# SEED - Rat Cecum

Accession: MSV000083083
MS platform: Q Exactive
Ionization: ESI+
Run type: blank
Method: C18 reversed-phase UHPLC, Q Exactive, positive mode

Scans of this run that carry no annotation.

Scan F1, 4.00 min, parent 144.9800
```text
62.9294 15.5
103.9554 12.2
120.9646 6.2
121.9660 100.0
```

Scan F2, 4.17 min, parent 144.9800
```text
62.9294 20.1
103.9555 11.3
121.9660 100.0
```

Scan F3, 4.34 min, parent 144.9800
```text
62.9294 19.0
103.9554 16.2
121.9660 100.0
```

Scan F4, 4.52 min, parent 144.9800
```text
62.9294 19.5
103.9554 11.4
121.9660 100.0
```

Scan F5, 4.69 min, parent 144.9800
```text
62.9294 20.6
103.9554 13.5
121.9660 100.0
```

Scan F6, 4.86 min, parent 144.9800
```text
62.9294 18.8
103.9555 12.3
121.9660 100.0
```

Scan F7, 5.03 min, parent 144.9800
```text
62.9294 18.6
103.9554 13.1
121.9660 100.0
```

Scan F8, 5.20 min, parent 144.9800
```text
62.9294 18.6
103.9555 12.6
121.9660 100.0
```

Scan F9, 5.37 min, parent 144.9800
```text
62.9294 20.6
103.9554 13.3
121.9660 100.0
```

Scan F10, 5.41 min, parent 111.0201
```text
70.0652 100.0
95.8803 81.8
```

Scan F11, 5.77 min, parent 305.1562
```text
65.9778 6.2
80.0497 8.6
90.9765 11.7
91.0543 12.5
123.9135 5.6
137.8647 6.0
167.9938 11.8
219.8259 5.5
305.1561 100.0
```

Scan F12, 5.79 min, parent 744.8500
```text
64.9777 66.9
86.0087 4.2
200.9521 100.0
336.9263 21.5
```

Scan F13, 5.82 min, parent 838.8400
```text
90.9765 41.7
158.9640 59.9
226.9512 100.0
362.9268 12.3
430.9135 4.1
```

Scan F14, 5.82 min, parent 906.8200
```text
90.9766 47.1
158.9641 56.8
226.9512 100.0
226.9717 5.6
362.9268 12.0
```

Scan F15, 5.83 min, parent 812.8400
```text
64.9777 63.2
90.9765 20.1
99.9085 4.2
158.9636 8.8
200.9519 100.0
226.9516 10.2
336.9273 30.8
343.2666 4.5
346.9288 5.7
371.8539 4.7
412.2065 4.3
423.8652 4.7
```

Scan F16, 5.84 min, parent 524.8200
```text
184.8888 100.0
252.8761 72.5
320.8615 26.5
```

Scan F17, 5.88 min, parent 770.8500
```text
90.9765 46.0
158.9640 63.8
226.9512 100.0
362.9257 16.5
```

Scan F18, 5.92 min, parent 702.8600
```text
90.9766 58.4
158.9638 41.3
226.9514 100.0
```

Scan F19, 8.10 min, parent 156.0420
```text
72.9373 71.7
73.9377 11.2
74.0967 16.8
90.9476 30.6
97.0284 4.4
113.9636 100.0
114.9654 12.5
115.9639 11.2
130.0631 10.0
131.9741 36.7
132.9763 6.2
156.0420 94.4
```

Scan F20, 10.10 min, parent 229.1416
```text
67.0547 6.5
109.1016 11.0
155.1376 6.8
191.2218 6.5
229.1410 100.0
```

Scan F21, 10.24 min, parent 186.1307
```text
50.9910 22.9
62.9449 25.1
74.0966 31.9
75.0261 24.8
79.0212 26.0
88.0216 37.6
93.9547 24.7
122.9644 100.0
163.1148 65.2
181.0887 24.0
```

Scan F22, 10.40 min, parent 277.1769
```text
64.9778 7.1
69.0249 4.4
82.0505 5.0
90.9766 29.9
99.1381 4.8
103.8783 4.8
277.1769 100.0
```

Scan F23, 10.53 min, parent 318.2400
```text
71.0367 2.3
119.1063 2.5
193.0630 2.7
212.2252 2.8
244.8590 3.7
254.8443 4.8
272.8545 18.5
318.2400 100.0
```

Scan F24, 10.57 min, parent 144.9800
```text
62.9294 20.5
103.9555 12.3
121.9660 100.0
```

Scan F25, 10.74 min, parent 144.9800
```text
62.9294 20.6
103.9554 12.6
121.9660 100.0
```

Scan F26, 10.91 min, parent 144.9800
```text
62.9294 20.3
103.9553 12.0
121.9660 100.0
144.9823 4.2
```

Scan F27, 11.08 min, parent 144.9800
```text
62.9294 20.8
103.9555 13.8
121.9661 100.0
```

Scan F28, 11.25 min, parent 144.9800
```text
62.9294 19.1
103.9555 11.2
120.9651 4.8
121.9661 100.0
```

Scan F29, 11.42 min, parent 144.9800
```text
62.9294 19.9
103.9556 10.4
120.9651 4.4
121.9660 100.0
```

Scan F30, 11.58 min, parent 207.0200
```text
115.9640 100.0
133.9745 37.3
184.0012 11.2
```
